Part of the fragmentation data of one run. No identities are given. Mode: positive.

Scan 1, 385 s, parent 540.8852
81.0711:6 97.1086:7 99.0534:6 110.0936:6 121.0643:5 187.9983:6 200.9522:36 221.1171:5 226.8752:8 252.2696:24 258.2714:5 264.2711:100 265.2714:16 282.2829:24 283.2726:5 295.1487:8 309.1364:5 312.2908:4 317.2106:8 339.1224:7 414.0856:4 421.2156:8

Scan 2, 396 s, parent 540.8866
79.0540:6 82.0661:7 90.9782:6 95.0896:5 110.1071:5 182.8907:4 184.8846:5 200.9509:34 201.9509:4 218.9646:6 226.8826:3 226.9591:5 242.2967:4 251.0076:4 252.2711:7 257.2646:4 264.2680:100 265.2739:45 282.2810:18 283.2543:5 283.2778:4 286.1653:6 296.2893:4 334.0815:4 371.9444:5 400.2480:4 479.3067:3 537.5752:4

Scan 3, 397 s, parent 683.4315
90.9763:8 158.9599:13 167.0609:10 168.0675:8 170.1227:9 184.0706:7 202.9548:10 218.9232:8 226.9487:13 252.2787:13 273.1307:10 278.2834:8 280.2593:9 280.9195:14 284.8104:9 299.0603:7 307.1274:10 316.1933:12 345.2320:16 362.8463:13 371.1130:8 388.8581:8 480.7888:9 514.8874:13 557.3138:17 595.4285:7 679.9238:10 683.4373:100

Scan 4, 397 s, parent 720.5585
90.9778:4 146.9805:5 158.9642:8 184.0741:100 184.8853:6 185.0787:3 200.9520:16 226.9514:9 247.2478:5 250.8848:6 252.8725:12 300.3007:5 310.9265:9 315.0049:7 326.8943:4 337.2859:5 378.9130:10 378.9834:3 439.0533:4 443.2401:4 462.8880:4 520.5058:4 542.4944:6 577.5121:5 579.5480:4 660.5001:5 666.5156:4 716.4558:3

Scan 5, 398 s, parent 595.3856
90.9829:19 120.9885:7 173.1242:9 184.8928:16 185.8869:7 200.9544:43 252.8774:21 254.8604:7 259.0004:10 281.2390:7 282.2837:8 283.2759:12 311.3021:18 320.8632:29 320.9742:9 349.2342:8 350.0191:7 352.9156:7 355.0706:8 359.2063:7 364.8232:8 379.2484:6 389.8459:7 402.0894:7 463.2170:7 480.2009:6 592.3027:7 595.3809:100

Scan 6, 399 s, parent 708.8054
85.1020:5 140.0681:7 184.0739:100 185.0793:13 186.0730:15 213.0143:9 226.9497:17 253.8737:6 309.9653:8 310.9222:6 315.1858:7 362.9318:8 372.9000:6 395.1368:5 408.2319:5 421.1070:7 450.3169:6 455.7705:5 467.2782:8 488.8813:6 566.5620:10 574.4494:6 650.9755:9 697.0838:7 705.4024:6 705.4592:7 707.1663:42 707.2709:6

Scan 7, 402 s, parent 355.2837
90.9761:15 96.0814:11 98.0480:9 101.0449:9 111.1122:7 115.0367:11 115.0736:7 121.1010:10 129.0727:9 133.0689:8 135.1063:9 149.0652:10 169.1050:8 170.1066:10 173.1320:10 184.0747:20 184.8833:7 187.1102:8 203.1824:8 215.1736:9 241.1969:9 262.1904:7 266.1279:9 296.1257:7 312.0415:11 339.3406:14 353.1237:8 355.2816:100

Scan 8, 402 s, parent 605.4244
90.9773:7 157.1871:3 158.9734:6 200.9533:57 226.9504:4 262.2565:4 263.9106:9 292.8669:5 302.2121:4 303.1870:4 321.8672:6 336.9275:15 345.2137:5 352.8349:4 358.2045:5 358.8315:4 375.9091:5 399.2092:5 467.3723:4 484.3574:4 582.3781:4 605.4245:100

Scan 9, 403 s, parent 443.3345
128.9523:19 184.8862:5 211.0139:10 240.9155:7 242.8613:10 258.1953:8 300.1762:7 320.2412:8 373.1418:8 379.2513:5 386.1794:4 395.3800:6 427.1146:7 441.2090:5 441.3533:4 443.3334:100

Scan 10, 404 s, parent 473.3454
123.0809:4 135.0793:5 170.0294:6 180.0833:6 184.9016:5 200.9528:32 213.0699:5 289.0832:7 292.8656:4 307.1091:6 318.9406:6 337.2232:6 343.1416:5 368.1376:5 405.1725:3 407.2509:7 409.3006:4 410.2883:4 471.3419:4 473.3466:100

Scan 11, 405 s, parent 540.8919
79.0520:4 82.9445:6 83.0849:7 121.1041:8 200.9521:89 201.1931:6 226.8802:5 226.9488:5 239.1450:8 252.2658:6 256.2627:15 257.2603:5 259.3099:5 264.2701:100 264.3084:6 265.2742:21 266.2757:8 275.1439:4 282.2797:22 283.2662:10 288.9674:6 302.3040:10 311.2926:12 336.9278:14 466.2518:5 478.3685:5 527.3783:7 538.3964:5

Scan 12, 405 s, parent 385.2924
80.9476:16 81.0694:5 124.9970:6 161.1348:12 184.8916:12 188.8871:10 189.1303:7 190.9260:12 269.1161:9 269.2483:9 315.1805:8 341.1744:8 383.2821:13 385.2890:100

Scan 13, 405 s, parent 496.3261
83.0627:18 90.9769:100 156.9471:10 158.9646:89 219.0002:10 226.9514:79 227.9618:12 265.8733:6 268.1222:9 272.8224:9 290.8505:6 292.1862:13 294.8660:8 301.1700:7 305.2129:13 329.2008:13 371.2414:7 387.1398:10 389.1706:6 404.7575:6 409.3337:6 417.2364:9 479.2453:10 493.2650:12 494.2243:7 494.3085:11 494.3917:10 496.3307:37

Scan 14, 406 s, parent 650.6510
119.0822:9 148.9364:9 174.9578:11 184.8841:14 190.9431:9 195.0623:9 210.1119:12 226.9507:17 242.9388:18 243.9468:14 264.2714:100 265.2678:18 282.2813:23 289.1197:10 310.9351:8 338.3517:9 357.2725:8 370.8824:10 375.0746:8 378.8197:8 378.9207:8 400.8474:10 505.3156:10 511.4315:8 513.2195:8 549.3741:9 616.9548:9 617.1845:9

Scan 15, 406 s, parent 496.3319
90.9744:25 97.0145:7 158.8347:7 158.9643:85 184.8895:6 213.2405:8 226.8685:8 226.9507:100 228.8737:5 238.9346:7 243.8429:6 245.8455:10 249.1491:7 252.8802:8 254.9822:5 261.2589:6 268.0124:5 360.2400:5 362.8614:9 407.2012:8 417.1314:6 427.3157:9 434.9547:6 437.2153:6 464.2462:8 493.4554:6 494.4723:6 496.3299:67

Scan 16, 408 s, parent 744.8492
81.0695:8 111.1188:11 138.0569:11 158.9636:14 164.0034:9 167.1753:11 184.0745:100 200.9505:97 201.9573:9 226.9509:22 250.1797:9 264.1769:10 265.2600:16 268.8816:9 336.8519:16 336.9285:35 339.2830:9 368.9011:11 394.9133:11 558.4900:15 603.5328:12 604.5558:15 605.5513:62 606.5491:38 676.7677:8 682.4825:20 741.1326:12 742.1544:9

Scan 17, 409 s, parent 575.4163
90.9769:9 105.0666:8 128.9534:18 151.0885:8 174.1459:5 184.8916:10 189.1298:6 200.9560:8 236.9109:5 267.2628:9 291.1919:8 342.8496:7 346.7809:10 374.3043:7 403.3503:6 437.2057:7 438.2700:9 447.2218:8 453.2660:16 532.1525:7 572.5590:6 573.3105:13 573.3844:7 573.5707:6 575.4146:100

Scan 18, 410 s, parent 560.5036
129.9570:8 158.9653:16 184.8857:9 186.8892:6 206.9705:10 218.0802:11 222.9599:7 226.9561:12 236.1345:5 245.0458:10 274.9105:6 289.0631:10 293.8676:9 312.0247:15 355.1549:11 371.2958:11 376.9827:7 401.1794:10 487.3910:14 493.2380:9 495.2325:8 513.2084:10 541.3657:13 556.2045:11 557.3913:8 557.4285:8 560.5027:100

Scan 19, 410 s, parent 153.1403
93.0457:3 96.0803:10 98.0850:11 111.0891:3 123.0935:3 124.0930:3 125.1051:5 137.1033:4 151.0900:3 153.1389:100

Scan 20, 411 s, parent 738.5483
86.1037:4 90.9764:5 97.0304:4 115.0767:5 128.9537:5 146.9772:5 184.0731:59 200.9502:10 226.9474:7 259.9406:5 264.9294:8 298.1656:4 499.1594:5 506.9750:4 524.8041:5 558.4808:8 673.5123:9 673.6366:7 674.4957:4 680.5398:5 682.2212:4 691.4979:4 694.4905:4 732.4933:5 735.4824:7 735.6277:4 736.4891:4 738.5486:100

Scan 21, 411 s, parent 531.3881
90.9751:2 176.9751:4 184.8933:4 196.1684:4 226.9482:3 241.2035:3 242.2457:4 252.2650:3 259.9581:3 278.9718:4 281.9059:3 283.2634:12 284.8426:3 296.9933:2 297.2837:4 333.1567:2 347.7959:4 434.2000:4 460.2917:3 472.2360:4 485.2949:2 495.3215:5 498.3283:4 514.4064:3 528.5527:3 531.3860:100

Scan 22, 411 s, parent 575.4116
76.0190:4 110.0323:7 161.0994:6 184.8963:5 200.9564:4 209.0409:5 224.2375:4 226.9491:5 234.9115:6 242.9345:4 243.8511:4 246.1604:4 318.1655:4 324.8382:4 346.7881:5 347.2213:5 371.1534:3 409.1099:5 415.7808:6 515.2137:4 524.8255:4 527.2361:3 572.5911:4 573.4013:5 573.4495:4 573.5761:4 573.7172:4 575.4082:100

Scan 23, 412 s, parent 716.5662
124.9957:5 158.9696:6 174.9515:5 184.0734:42 200.9522:6 226.9510:5 242.9424:5 252.2657:11 253.2739:4 264.2380:4 264.2689:100 265.2701:12 266.2781:4 282.2808:9 310.9268:15 337.2758:5 378.9176:13 446.9053:5 506.4903:13 507.5053:9 518.4971:19 519.4910:6 520.5100:9 536.5059:10 537.5085:5 575.4985:6 698.5594:5 699.5820:4

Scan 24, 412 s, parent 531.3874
90.9758:14 120.9872:3 158.9662:7 174.9525:2 184.8950:4 190.9209:5 193.0154:4 200.9519:15 235.1452:4 262.8601:4 283.2578:8 284.2642:4 285.2746:3 310.8425:2 333.2530:4 346.7878:4 359.2446:3 473.3389:5 485.3264:5 487.4194:4 513.1687:4 513.2127:4 528.5591:4 529.3100:3 529.3832:2 529.5172:3 531.3859:100

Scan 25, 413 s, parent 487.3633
80.9465:3 83.0573:3 120.0898:4 148.0354:4 158.9586:4 184.8910:3 185.8897:3 186.8860:5 200.2013:6 200.9538:4 216.9208:13 217.0819:3 226.8749:3 228.2296:5 257.2682:4 283.2610:4 307.1107:4 317.0591:4 352.0921:5 403.2610:3 417.1590:5 438.2599:4 441.3119:4 484.3089:4 485.1067:7 485.3051:3 485.3383:3 487.3600:100

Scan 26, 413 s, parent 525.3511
143.1044:9 182.8915:7 184.8918:29 189.0495:11 224.8843:8 225.0066:8 227.9480:8 251.0139:8 252.2678:8 252.8743:28 263.0674:6 263.9093:9 281.0522:12 283.2642:27 300.9276:9 320.8611:6 321.8611:12 346.7834:11 354.3911:10 389.8524:9 435.2679:6 463.3047:8 477.2855:5 507.4379:14 522.5961:17 523.3481:11 523.6029:38 525.3507:100

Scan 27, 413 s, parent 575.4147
90.9779:38 105.0632:9 128.9555:7 135.0016:6 158.9659:7 162.9415:6 177.0874:9 200.9522:16 206.9720:6 238.9330:8 264.2668:7 329.1673:8 354.8392:11 372.2592:9 373.7277:8 397.2571:7 404.3065:8 404.9633:9 413.2018:10 437.2647:8 448.3454:6 456.4658:6 513.2364:8 535.2825:8 572.0217:6 572.5771:6 572.8112:8 575.4158:100

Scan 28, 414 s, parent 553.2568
90.9750:5 121.1021:7 135.1164:4 161.0592:3 173.0971:4 216.9201:5 226.8787:5 226.9538:9 233.1474:3 235.1283:3 252.2465:4 252.2697:10 264.2704:36 265.2710:10 282.2848:6 284.0870:4 284.8212:3 371.2422:3 419.1887:24 437.2615:4 438.2672:4 506.5041:5 550.4426:4 550.5465:4 550.6284:100 551.3547:5 551.6346:36 553.2582:94

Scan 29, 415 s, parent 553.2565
83.0616:3 83.0854:2 121.0932:2 128.9526:6 174.9564:3 179.1037:4 200.9532:3 216.9163:2 226.9565:3 250.2127:3 252.2670:4 253.2726:2 264.2700:18 265.2768:4 274.2583:2 284.3019:4 284.8114:2 309.1968:2 341.3128:2 375.1684:4 379.1413:2 387.1878:3 419.1813:14 447.2034:2 523.2374:2 550.6285:39 551.6326:32 553.2560:100

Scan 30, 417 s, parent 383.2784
137.0617:8 150.1364:10 160.0864:7 184.0765:7 194.1224:6 210.0832:9 228.1763:8 284.0743:8 337.0710:7 355.1856:5 380.9960:7 383.2750:100

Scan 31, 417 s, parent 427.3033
90.9760:100 123.1183:6 135.0026:4 139.0760:4 158.9628:19 159.9646:6 165.8597:4 184.8901:7 189.0134:3 200.0825:3 221.0719:4 225.8841:4 237.1133:6 251.1138:4 279.1528:4 301.1432:11 305.2023:4 315.1185:6 353.2836:3 367.2149:5 371.1585:4 425.2811:21 427.3009:50

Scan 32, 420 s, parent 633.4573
90.9759:36 121.0662:4 125.0197:4 133.1007:4 144.0643:5 155.0692:5 158.9657:29 200.9511:5 207.0249:4 226.8777:12 226.9531:100 264.2680:5 292.1106:6 294.8611:11 321.3278:4 337.1799:4 357.1448:4 362.8523:20 362.9203:7 377.2659:7 506.2992:4 559.4164:4 574.4151:5 629.1366:5 630.5709:4 631.4339:5 631.4941:8 633.4546:98

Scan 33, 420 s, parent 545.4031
90.9769:9 140.9608:6 158.0382:6 158.9714:6 162.9994:6 174.9498:3 184.8881:18 203.0580:5 207.0992:5 216.9197:7 224.9500:3 226.8744:11 247.2361:4 252.8800:16 256.2631:5 257.2698:3 272.9554:3 294.8601:5 299.2819:7 312.2987:4 326.9114:4 345.2404:6 410.1704:7 446.3417:5 542.1061:3 542.5545:7 543.2009:4 545.4040:100

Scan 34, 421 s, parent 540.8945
102.0898:5 158.9674:9 184.8906:9 200.9523:100 202.9568:6 210.1118:6 226.8725:6 226.9485:8 252.2703:5 256.2648:75 256.9380:7 257.2717:16 264.2688:40 265.2675:6 274.2670:9 282.2783:24 283.2625:13 283.2828:13 284.2948:31 285.2973:10 299.3206:4 302.3026:5 311.2940:72 312.2966:24 336.9266:5 440.9557:6 538.5852:5 539.2816:5

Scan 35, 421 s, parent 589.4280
84.8979:4 97.0977:4 132.0091:5 136.0382:4 140.0303:3 158.9635:3 184.8879:8 218.9211:4 226.9562:5 227.8729:3 252.8783:5 259.1756:5 273.2617:4 282.2775:3 283.2675:3 287.7238:4 299.2614:4 320.8638:16 332.2057:4 333.1926:3 336.3355:5 347.1736:3 362.2405:4 452.9950:3 526.9997:3 585.4245:3 587.5728:4 589.4296:100

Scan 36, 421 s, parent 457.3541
90.9724:4 93.0693:4 118.9722:3 119.0869:4 164.9847:4 181.2198:4 184.8911:10 185.8938:4 190.9347:3 193.0881:4 235.9179:3 303.1089:3 315.1473:4 331.7093:3 344.8188:2 372.9467:2 388.2512:3 393.0117:4 398.1385:2 413.2670:3 417.1649:2 439.3348:5 441.3996:3 455.2686:4 455.3127:4 455.4340:5 457.3506:100

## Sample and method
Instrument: maXis
Study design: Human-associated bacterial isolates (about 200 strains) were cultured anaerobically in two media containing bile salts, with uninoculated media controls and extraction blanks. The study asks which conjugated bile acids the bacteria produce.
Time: 72 h anaerobic incubation
Extract: methanol
Medium: fecal culture medium with bile salts
Strain: Bacteroides fragilis CL05T00C42
Run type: medium control
Method: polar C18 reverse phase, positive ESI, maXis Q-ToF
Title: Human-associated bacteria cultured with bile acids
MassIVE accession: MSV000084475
